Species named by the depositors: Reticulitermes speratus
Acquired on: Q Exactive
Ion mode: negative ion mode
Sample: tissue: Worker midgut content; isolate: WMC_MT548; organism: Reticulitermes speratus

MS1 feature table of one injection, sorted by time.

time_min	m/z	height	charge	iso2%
11.25	324.9078	4.0e4	-	-
11.25	488.8080	3.3e4	-	-
11.25	492.8206	2.8e4	-	-
11.25	450.8443	2.0e4	-	-
11.25	524.8479	2.0e4	-	-
11.25	518.8309	1.9e4	-	-
11.25	566.7717	1.8e4	-	-
11.25	348.8431	1.7e4	-	-
11.25	410.8119	1.6e4	-	-
11.25	468.8166	1.5e4	-	-
11.25	533.8059	1.5e4	-	-
11.25	300.9617	1.5e4	-	-
11.25	244.9849	1.4e4	-	-
11.25	268.8736	1.4e4	-	-
11.25	322.9134	1.3e4	-	-
11.25	318.9065	1.3e4	-	-
11.28	315.8926	1.5e4	-	-
11.28	249.9833	1.3e4	-	-
11.34	521.8106	2.1e4	-	-
11.34	370.9311	1.9e4	-	-
11.34	426.9079	1.8e4	-	-
11.34	348.9838	1.7e4	-	-
11.34	261.8507	1.7e4	-	-
11.37	384.8839	1.8e4	-	-
11.37	317.8799	1.6e4	-	-
11.37	232.8969	1.4e4	-	-
11.40	485.8387	2.0e4	-	-
11.40	414.9114	1.9e4	-	-
11.40	523.8492	1.6e4	-	-
11.44	385.8335	2.7e4	-	-
11.44	534.8047	2.5e4	-	-
11.44	417.8545	1.8e4	-	-
11.44	393.8304	1.3e4	-	-
11.47	700.9075	3.8e4	-	-
11.47	794.8945	2.7e4	-	-
11.47	273.8815	1.5e4	-	-
11.47	703.2615	1.4e4	-	-
11.49	337.9521	2.2e4	-	-
11.49	383.8797	1.8e4	-	-
11.52	313.9679	1.6e4	-	-
